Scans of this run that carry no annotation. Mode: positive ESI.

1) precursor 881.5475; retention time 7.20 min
355.265|1000 / 373.275|797 / 356.268|281 / 374.279|182 / 357.279|127 / 337.254|42.

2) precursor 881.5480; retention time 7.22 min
355.265|1000 / 373.275|693 / 356.268|283 / 374.278|170 / 357.279|119 / 337.253|59.

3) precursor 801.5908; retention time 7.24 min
355.264|1000 / 373.274|336 / 356.267|268 / 374.277|103 / 245.153|59 / 337.253|44 / 357.273|41.

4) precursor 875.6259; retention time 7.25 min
413.306|1000 / 431.316|766 / 355.264|671 / 373.275|316 / 414.311|280 / 432.320|261 / 399.328|202 / 417.339|184 / 374.276|129 / 381.314|123 / 467.297|113 / 465.283|102 / 356.266|99 / 470.385|91 / 466.283|77 / 395.295|73 / 415.314|64 / 303.227|63 / 433.325|62 / 468.302|59 / 449.325|57 / 421.254|57 / 213.161|55 / 253.193|54 / 463.266|53 / 345.149|52 / 167.101|47 / 255.152|46.

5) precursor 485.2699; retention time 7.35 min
162.113|1000 / 426.196|125 / 163.116|115 / 324.164|75 / 147.119|73 / 149.092|64 / 103.040|43 / 219.141|42.

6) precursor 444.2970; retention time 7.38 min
130.050|1000 / 171.118|341 / 180.101|304 / 279.235|254 / 147.119|230 / 157.100|218 / 145.100|207 / 133.101|195 / 121.100|178 / 223.165|178 / 159.120|176 / 444.302|171 / 427.284|170 / 131.084|163 / 203.145|153 / 141.125|151 / 159.080|151 / 173.135|151 / 260.161|150 / 255.208|145 / 183.136|143 / 93.070|138 / 131.054|138 / 201.129|133 / 162.096|128 / 185.135|128 / 213.160|125 / 167.103|121.

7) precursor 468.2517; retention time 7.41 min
349.319|1000 / 180.101|557 / 107.085|536 / 114.094|423 / 135.117|418 / 159.117|352 / 147.118|349 / 343.165|333 / 211.146|322 / 145.101|314 / 133.068|305 / 137.096|295 / 155.086|260 / 171.117|251 / 133.100|245 / 313.204|245 / 344.175|245 / 119.086|243 / 177.096|241 / 185.133|239 / 213.164|234 / 207.139|232 / 223.164|232 / 203.108|228 / 370.270|228 / 275.199|226 / 121.104|224 / 227.140|220.

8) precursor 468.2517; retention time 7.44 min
343.167|1000 / 349.324|943 / 145.098|505 / 344.171|486 / 290.285|475 / 107.085|442 / 350.325|426 / 149.133|422 / 159.115|415 / 161.131|391 / 221.151|360 / 203.110|316 / 297.182|316 / 161.059|305 / 119.085|297 / 125.096|288 / 215.142|283 / 205.124|272 / 135.117|261 / 163.148|261 / 265.190|261 / 199.148|255 / 173.136|253 / 227.140|250 / 203.173|248 / 241.200|246 / 399.222|246 / 114.090|242.

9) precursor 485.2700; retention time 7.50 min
162.113|1000 / 426.196|113 / 163.116|108 / 324.164|56 / 427.201|42.

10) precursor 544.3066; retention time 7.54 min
162.113|1000 / 485.232|98 / 163.115|70 / 383.201|62 / 341.187|58 / 103.040|47.

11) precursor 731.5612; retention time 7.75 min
357.279|1000 / 358.283|297 / 339.250|289 / 124.082|99 / 177.111|96 / 133.083|93 / 147.118|91 / 275.198|90 / 340.255|84 / 161.133|71 / 109.102|68 / 102.067|67 / 168.106|56 / 221.154|56 / 243.207|52 / 207.136|50 / 249.184|50 / 135.116|49 / 235.170|45 / 175.149|43 / 181.122|43 / 95.084|41.

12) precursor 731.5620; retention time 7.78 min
357.278|1000 / 339.251|422 / 358.284|357 / 177.115|338 / 146.092|289 / 161.132|287 / 133.086|260 / 124.083|217 / 102.066|187 / 135.114|176 / 275.199|157 / 155.098|145 / 359.278|141 / 175.145|133 / 195.141|132 / 147.118|127 / 215.178|115 / 301.154|108 / 729.446|103 / 179.128|98 / 207.135|97 / 161.060|96 / 201.096|95 / 209.153|87 / 163.061|86 / 184.071|86 / 166.083|86 / 216.181|86.

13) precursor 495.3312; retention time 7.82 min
161.134|1000 / 493.313|828 / 145.100|763 / 263.164|645 / 197.131|624 / 133.100|587 / 131.087|531 / 149.094|527 / 173.132|510 / 109.100|506 / 119.084|501 / 201.127|501 / 165.091|490 / 219.138|473 / 191.105|471 / 175.149|459 / 495.327|457 / 137.059|452 / 135.082|448 / 337.322|446 / 121.101|443 / 221.155|441 / 231.137|438 / 163.113|436 / 223.167|422 / 217.118|406 / 105.072|401 / 135.117|401.

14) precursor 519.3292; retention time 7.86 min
519.322|1000 / 517.316|356 / 501.329|199 / 105.071|196 / 107.086|173 / 165.129|171 / 262.252|171 / 133.099|165 / 413.238|164 / 151.112|152 / 171.118|150 / 201.091|138 / 432.246|129 / 135.117|128 / 161.133|120 / 277.159|118 / 135.083|115 / 217.118|114 / 309.186|114 / 183.114|113 / 162.115|112 / 124.082|110 / 153.088|110 / 199.145|110 / 450.262|107 / 167.090|106 / 246.104|106 / 195.138|104.

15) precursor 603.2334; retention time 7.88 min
315.087|1000 / 165.018|962 / 289.155|832 / 180.100|209 / 290.156|191 / 166.025|185 / 301.155|154 / 299.136|147 / 137.059|138 / 601.332|113 / 316.088|112 / 133.085|97 / 255.053|86 / 151.077|83 / 102.069|81 / 229.139|80 / 166.092|79 / 124.077|78 / 146.095|77 / 230.138|75 / 185.131|74 / 293.210|72 / 302.155|72 / 191.180|70 / 177.111|69 / 109.101|68 / 167.026|68 / 275.198|68.

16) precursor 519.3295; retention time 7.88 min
519.327|1000 / 517.311|630 / 275.196|260 / 517.383|253 / 145.101|205 / 516.379|191 / 501.325|190 / 143.083|187 / 449.259|187 / 131.083|185 / 199.155|185 / 315.239|185 / 161.131|176 / 215.178|166 / 503.333|166 / 253.192|158 / 229.185|150 / 227.176|149 / 516.322|149 / 99.083|147 / 329.215|147 / 221.156|146 / 173.133|143 / 159.119|141 / 147.114|138 / 219.134|138 / 107.083|136 / 249.192|136.

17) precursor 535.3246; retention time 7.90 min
535.325|1000 / 533.312|565 / 175.110|134 / 195.139|130 / 155.104|127 / 207.137|125 / 121.067|122 / 261.144|112 / 249.159|110 / 533.378|104 / 145.102|103 / 201.120|102 / 342.248|102 / 147.116|98 / 275.191|98 / 123.078|98 / 369.243|97 / 129.073|95 / 173.134|95 / 284.248|94 / 189.123|93 / 215.174|93 / 277.137|92 / 355.264|92 / 266.171|90 / 131.085|88 / 133.087|88 / 217.085|86.

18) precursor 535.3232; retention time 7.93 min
535.322|1000 / 533.307|379 / 171.115|252 / 107.083|202 / 311.152|187 / 275.206|155 / 287.202|152 / 147.117|145 / 313.161|145 / 301.144|140 / 532.305|140 / 181.115|139 / 95.059|138 / 351.249|136 / 253.141|135 / 516.333|135 / 532.387|135 / 165.091|132 / 244.125|132 / 145.099|129 / 201.123|129 / 229.122|129 / 372.307|129 / 149.130|127 / 299.204|127 / 133.105|125 / 175.119|123 / 185.133|122.

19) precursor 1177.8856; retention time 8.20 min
357.282|1000 / 358.283|517 / 375.290|229 / 376.293|56 / 339.268|53 / 359.285|52.

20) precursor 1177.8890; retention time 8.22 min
357.284|1000 / 358.284|948 / 375.291|440 / 339.269|141 / 359.286|129 / 376.293|120 / 357.901|75 / 785.594|72 / 393.300|71.

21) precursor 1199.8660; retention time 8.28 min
415.281|1000 / 416.284|299 / 433.291|156 / 133.086|125 / 357.278|121 / 177.110|94 / 124.081|53 / 434.295|46 / 146.093|42.

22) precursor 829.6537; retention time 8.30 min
401.342|1000 / 383.330|412 / 357.277|357 / 402.346|339 / 299.257|209 / 419.350|160 / 358.281|141 / 384.334|116 / 365.321|106 / 177.111|63 / 149.131|62 / 257.228|58 / 133.085|57 / 175.149|55 / 201.163|54 / 161.131|50 / 215.179|49 / 189.162|48 / 243.212|48 / 203.180|47 / 403.347|44 / 359.286|42 / 255.208|40.

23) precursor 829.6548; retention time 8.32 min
401.340|1000 / 357.278|350 / 383.330|343 / 402.345|231 / 419.352|125 / 384.332|89 / 403.345|76 / 133.085|69 / 358.283|66 / 189.163|65 / 365.319|62 / 243.211|59 / 201.162|54 / 161.132|53 / 215.179|53 / 257.226|50 / 175.149|46 / 124.081|46 / 399.326|46 / 299.256|45 / 203.178|43 / 420.354|42.

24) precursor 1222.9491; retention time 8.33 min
401.341|1000 / 357.278|715 / 383.331|418 / 419.351|398 / 402.344|332 / 358.282|283 / 177.111|236 / 133.086|231 / 437.362|194 / 146.092|150 / 384.333|140 / 124.081|129 / 420.356|112 / 375.287|109 / 102.068|105 / 168.106|83 / 175.096|80 / 221.139|66 / 265.163|65 / 438.364|62 / 155.099|61 / 257.225|55 / 203.176|51 / 243.211|49 / 421.356|48 / 365.320|46 / 131.069|42 / 113.060|42.

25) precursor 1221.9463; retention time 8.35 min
383.331|1000 / 357.278|985 / 401.341|747 / 133.086|340 / 419.350|294 / 177.112|288 / 358.282|286 / 384.333|254 / 146.093|218 / 402.344|218 / 124.080|194 / 437.362|149 / 168.105|146 / 420.357|118 / 102.067|113 / 155.100|111 / 375.289|102 / 175.096|97 / 159.099|80 / 365.317|78 / 221.136|77 / 385.330|74 / 113.059|66 / 190.121|65 / 131.069|65 / 243.146|60 / 155.067|54 / 134.088|53.

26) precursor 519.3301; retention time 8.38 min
519.330|1000 / 264.266|491 / 517.388|484 / 517.311|406 / 252.267|223 / 203.142|167 / 280.160|158 / 263.159|147 / 173.134|145 / 431.248|143 / 281.168|131 / 184.072|114 / 391.300|114 / 247.171|112 / 279.161|112 / 223.163|109 / 503.345|108 / 95.084|106 / 227.144|105 / 107.083|104 / 273.182|104 / 253.135|100 / 465.315|100 / 131.081|99 / 191.108|99 / 251.139|99 / 454.268|98 / 117.069|97.

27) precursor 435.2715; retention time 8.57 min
435.270|1000 / 105.070|539 / 147.117|532 / 213.161|365 / 255.207|344 / 333.241|336 / 159.116|322 / 397.308|313 / 382.320|310 / 114.065|303 / 173.131|286 / 119.086|277 / 163.146|253 / 215.178|250 / 227.182|244 / 161.131|229 / 107.087|219 / 433.314|219 / 357.240|215 / 173.096|213 / 267.175|205 / 133.102|203 / 244.172|203 / 126.019|198 / 171.115|196 / 185.094|196 / 118.085|194 / 145.103|193.

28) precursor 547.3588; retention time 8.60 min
547.358|1000 / 545.342|437 / 125.102|181 / 235.136|176 / 157.097|170 / 261.155|168 / 203.140|157 / 205.121|137 / 187.144|134 / 249.183|129 / 145.099|124 / 259.207|115 / 117.068|114 / 211.150|114 / 250.118|114 / 361.115|110 / 451.230|107 / 241.190|106 / 431.306|100 / 133.104|99 / 275.240|99 / 281.165|99 / 441.868|97 / 497.386|97 / 529.353|97 / 532.357|96 / 236.135|95 / 245.190|95.

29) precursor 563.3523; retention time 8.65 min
563.351|1000 / 561.338|305 / 131.085|191 / 203.139|179 / 545.337|165 / 219.140|146 / 188.065|133 / 297.167|130 / 195.136|119 / 321.234|119 / 305.169|114 / 148.119|108 / 249.184|104 / 251.123|103 / 279.159|95 / 249.151|94 / 546.354|94 / 145.100|92 / 189.164|92 / 147.116|91 / 279.228|91 / 290.182|91 / 129.072|90 / 435.295|90 / 299.157|89 / 547.356|89 / 323.186|88 / 135.114|87.

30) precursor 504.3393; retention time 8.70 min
468.310|1000 / 353.246|567 / 424.318|524 / 450.299|507 / 406.308|364 / 119.085|356 / 211.147|313 / 147.116|295 / 133.101|290 / 161.134|284 / 247.167|281 / 469.313|273 / 261.184|267 / 354.247|266 / 145.101|230 / 175.149|217 / 185.131|212 / 337.245|207 / 243.175|206 / 159.115|195 / 326.212|193 / 335.240|191 / 502.318|191 / 319.234|189 / 355.266|189 / 157.104|188 / 213.162|188 / 189.129|183.

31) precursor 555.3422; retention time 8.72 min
124.038|1000 / 555.348|234 / 147.116|229 / 121.100|149 / 105.071|142 / 175.148|129 / 339.275|111 / 327.237|106 / 125.038|105 / 149.132|99 / 95.087|98 / 133.104|98 / 165.089|91 / 191.148|90 / 119.087|89 / 414.299|89 / 118.086|86 / 120.088|81 / 177.133|81 / 161.134|79 / 364.230|79 / 183.116|78 / 511.308|78 / 333.276|76 / 173.134|75 / 187.142|75 / 189.166|75 / 153.088|74.

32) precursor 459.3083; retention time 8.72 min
459.307|1000 / 161.138|400 / 175.149|279 / 145.098|243 / 107.082|218 / 383.300|209 / 309.178|207 / 241.193|198 / 201.162|193 / 441.335|193 / 165.092|191 / 180.100|189 / 189.163|177 / 457.328|175 / 173.135|171 / 358.250|160 / 141.135|159 / 198.124|159 / 403.312|159 / 109.105|155 / 211.149|150 / 221.119|146 / 206.110|144 / 415.215|144 / 239.095|142 / 265.202|139 / 294.200|137 / 321.701|135.

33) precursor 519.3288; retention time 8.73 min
519.327|1000 / 517.310|599 / 147.116|415 / 261.141|389 / 109.100|355 / 123.054|312 / 166.088|292 / 261.187|288 / 161.132|286 / 297.178|278 / 141.070|264 / 111.043|226 / 263.242|226 / 189.161|225 / 501.310|220 / 281.168|214 / 503.348|213 / 295.150|209 / 175.110|206 / 305.172|204 / 213.126|199 / 277.219|192 / 120.081|189 / 231.175|185 / 459.314|185 / 123.118|178 / 297.222|168 / 263.158|166.

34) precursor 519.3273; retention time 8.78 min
519.327|1000 / 517.313|680 / 517.349|270 / 261.143|268 / 149.132|247 / 263.158|247 / 161.130|240 / 133.100|225 / 125.060|211 / 109.100|204 / 171.113|202 / 187.147|193 / 175.144|189 / 279.159|189 / 201.158|186 / 217.117|186 / 105.070|183 / 123.053|183 / 297.178|177 / 503.346|177 / 184.070|175 / 147.117|174 / 225.184|174 / 175.109|166 / 325.221|160 / 430.340|157 / 264.258|153 / 267.209|153.

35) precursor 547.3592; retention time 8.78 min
547.358|1000 / 545.345|523 / 149.095|186 / 177.125|172 / 163.145|168 / 416.324|167 / 476.329|155 / 183.121|146 / 215.054|135 / 223.166|135 / 341.243|127 / 311.164|125 / 119.086|124 / 133.100|124 / 230.114|123 / 290.177|119 / 381.276|116 / 175.148|112 / 135.116|111 / 527.336|111 / 496.376|109 / 261.154|107 / 291.194|105 / 510.384|105 / 227.148|104 / 335.202|104 / 327.168|102 / 108.847|101.

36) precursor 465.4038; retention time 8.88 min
187.144|1000 / 128.107|244 / 188.148|198 / 133.100|84 / 147.116|67 / 151.075|59 / 145.133|48 / 121.103|47 / 187.179|47 / 177.128|44 / 129.113|43.

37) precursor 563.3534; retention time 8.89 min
563.352|1000 / 561.342|791 / 339.180|559 / 299.137|443 / 135.118|291 / 140.067|277 / 203.103|234 / 161.128|232 / 185.132|230 / 297.163|225 / 338.123|223 / 123.116|221 / 157.097|215 / 205.166|211 / 187.034|207 / 136.119|205 / 193.123|205 / 547.364|201 / 147.114|189 / 543.337|188 / 341.197|178 / 129.069|176 / 335.219|174 / 223.109|172 / 465.245|170 / 168.112|168 / 189.128|166 / 293.216|166.

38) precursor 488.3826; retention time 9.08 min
488.383|1000 / 415.332|936 / 416.335|334 / 485.334|198 / 432.358|192 / 433.364|141 / 135.115|131 / 151.150|120 / 357.285|114 / 95.059|102 / 467.329|91 / 417.343|90 / 125.057|88 / 135.081|87 / 131.087|84 / 109.102|83 / 121.106|82 / 112.085|80 / 168.112|78 / 161.131|74 / 187.148|73 / 486.333|72 / 225.151|70 / 451.278|68 / 470.380|68 / 255.130|65 / 165.091|63 / 485.803|62.

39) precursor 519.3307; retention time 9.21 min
519.328|1000 / 119.084|478 / 147.115|396 / 517.316|385 / 259.168|371 / 297.162|362 / 229.158|359 / 353.246|357 / 223.166|341 / 247.168|320 / 235.166|313 / 121.104|300 / 296.157|291 / 482.322|291 / 171.117|275 / 464.310|268 / 207.170|265 / 145.098|259 / 217.125|259 / 233.153|259 / 159.117|256 / 191.144|256 / 199.144|254 / 125.095|252 / 249.183|245 / 354.250|240 / 265.175|236 / 243.213|229.

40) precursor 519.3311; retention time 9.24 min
519.327|1000 / 121.099|477 / 517.311|439 / 133.101|434 / 297.167|429 / 147.117|391 / 261.154|339 / 517.381|339 / 516.376|332 / 184.073|321 / 95.087|286 / 465.308|286 / 147.079|280 / 359.252|264 / 283.170|257 / 145.104|255 / 482.324|252 / 500.408|245 / 295.149|243 / 265.179|239 / 243.138|232 / 501.320|232 / 149.129|225 / 183.117|225 / 239.144|223 / 273.185|223 / 438.335|223 / 187.147|220.

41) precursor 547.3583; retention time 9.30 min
547.359|1000 / 545.342|395 / 529.354|177 / 261.140|165 / 231.158|126 / 163.148|118 / 299.140|117 / 168.112|116 / 396.214|112 / 319.228|111 / 277.189|110 / 189.160|109 / 241.194|108 / 425.313|108 / 528.341|108 / 161.132|107 / 105.070|106 / 372.301|105 / 485.330|105 / 233.115|102 / 235.124|101 / 291.201|100 / 289.173|99 / 415.278|99 / 279.154|97 / 199.124|95 / 259.204|95 / 312.185|95.

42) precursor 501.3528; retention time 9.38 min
501.354|1000 / 499.378|549 / 499.300|313 / 159.118|133 / 151.039|128 / 175.149|128 / 189.164|128 / 133.098|124 / 187.146|124 / 207.132|123 / 280.168|116 / 347.289|115 / 193.082|110 / 333.153|110 / 177.052|107 / 148.117|105 / 147.116|103 / 483.316|100 / 467.309|95 / 279.154|91 / 197.049|89 / 273.161|86 / 463.348|86 / 482.371|86 / 135.081|85 / 173.131|85 / 223.167|85 / 99.085|84.

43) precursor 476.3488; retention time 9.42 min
114.067|1000 / 476.348|364 / 165.090|128 / 425.337|64 / 417.351|59 / 217.200|56 / 149.097|55 / 163.112|55 / 303.265|55 / 418.351|54 / 133.103|51 / 161.132|49 / 119.090|49 / 231.141|49 / 105.071|47 / 163.146|46 / 187.156|46 / 115.070|44 / 434.375|44 / 301.252|44 / 205.126|43 / 237.157|43 / 157.100|43 / 195.135|43 / 151.073|42 / 145.063|41 / 278.176|40.

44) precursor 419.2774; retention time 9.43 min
419.276|1000 / 114.064|222 / 317.245|144 / 175.150|110 / 207.176|104 / 359.257|98 / 360.252|97 / 143.084|93 / 107.086|89 / 401.322|88 / 166.084|86 / 171.115|84 / 389.087|81 / 120.079|79 / 109.097|75 / 122.027|73 / 147.116|73 / 289.217|73 / 301.173|72 / 312.263|70 / 156.094|68 / 162.137|67 / 188.151|66 / 111.119|65 / 256.152|65 / 319.868|64 / 123.072|63 / 404.122|63.

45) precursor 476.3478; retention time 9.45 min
114.066|1000 / 476.349|431 / 165.091|93 / 121.104|75 / 203.105|72 / 147.116|55 / 137.095|53 / 425.344|51 / 135.114|50 / 474.357|49 / 157.100|48 / 115.068|47 / 217.126|47 / 148.071|44 / 253.143|43 / 303.272|43 / 115.038|43 / 416.322|42.

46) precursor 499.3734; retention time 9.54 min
499.372|1000 / 485.339|277 / 497.358|265 / 147.116|226 / 123.056|220 / 135.116|202 / 131.087|175 / 215.144|175 / 99.079|174 / 221.190|172 / 135.080|168 / 143.080|165 / 121.101|163 / 445.357|163 / 187.148|156 / 198.088|156 / 415.320|156 / 149.133|151 / 123.079|142 / 195.106|139 / 159.126|132 / 315.263|130 / 215.173|129 / 263.162|127 / 320.248|124 / 313.242|123 / 188.120|120 / 345.245|118.

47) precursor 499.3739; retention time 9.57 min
499.375|1000 / 497.361|207 / 485.330|133 / 123.082|129 / 355.217|119 / 235.124|116 / 368.343|116 / 119.086|115 / 121.102|115 / 311.203|114 / 98.066|113 / 189.164|112 / 191.105|112 / 135.120|110 / 145.101|110 / 131.081|107 / 190.162|104 / 259.177|102 / 163.146|99 / 481.379|99 / 497.290|99 / 197.190|98 / 149.096|95 / 159.117|95 / 185.131|92 / 337.204|88 / 213.129|87 / 347.255|87.

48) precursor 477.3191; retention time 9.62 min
477.319|1000 / 475.301|255 / 215.181|246 / 165.092|239 / 149.130|228 / 114.063|209 / 197.132|208 / 195.132|194 / 181.123|187 / 213.164|187 / 205.123|184 / 265.200|184 / 143.086|172 / 243.138|170 / 147.115|166 / 215.107|163 / 456.341|163 / 185.130|155 / 221.149|154 / 189.164|149 / 134.105|148 / 146.090|148 / 203.139|148 / 247.171|148 / 175.144|146 / 461.332|146 / 343.216|145 / 231.142|143.

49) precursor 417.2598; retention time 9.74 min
417.258|1000 / 119.086|349 / 399.325|310 / 241.196|293 / 175.146|259 / 133.102|250 / 400.325|228 / 357.236|212 / 145.098|210 / 147.119|208 / 114.066|199 / 120.078|199 / 315.227|199 / 213.166|196 / 161.131|194 / 135.119|190 / 185.132|190 / 159.114|180 / 177.087|176 / 243.210|175 / 201.161|173 / 357.281|169 / 189.163|166 / 165.091|162 / 365.284|162 / 297.263|155 / 337.204|153 / 154.029|150.

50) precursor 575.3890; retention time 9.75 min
575.390|1000 / 573.373|372 / 179.103|143 / 253.091|112 / 109.103|106 / 163.113|102 / 133.102|100 / 416.261|94 / 283.185|92 / 147.117|90 / 281.169|89 / 335.214|89 / 557.382|85 / 318.262|83 / 289.176|81 / 351.211|81 / 445.291|77 / 177.052|75 / 529.011|74 / 159.060|70 / 140.074|68 / 279.231|68 / 173.096|67 / 396.176|67 / 433.303|67 / 251.210|66 / 303.256|66 / 237.155|65.

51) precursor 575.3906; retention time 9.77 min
575.389|1000 / 573.370|615 / 289.179|251 / 557.375|196 / 321.241|193 / 147.114|174 / 261.148|147 / 337.204|143 / 155.081|141 / 119.084|140 / 279.231|138 / 263.165|136 / 171.110|129 / 161.133|128 / 121.100|125 / 159.114|124 / 277.216|122 / 309.223|116 / 283.110|111 / 197.125|107 / 351.207|104 / 163.117|97 / 175.117|95 / 568.860|94 / 112.074|91 / 185.135|91 / 244.175|91 / 509.351|91.

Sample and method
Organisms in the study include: Homo sapiens, Rattus norvegicus
Mass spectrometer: maXis
Preparation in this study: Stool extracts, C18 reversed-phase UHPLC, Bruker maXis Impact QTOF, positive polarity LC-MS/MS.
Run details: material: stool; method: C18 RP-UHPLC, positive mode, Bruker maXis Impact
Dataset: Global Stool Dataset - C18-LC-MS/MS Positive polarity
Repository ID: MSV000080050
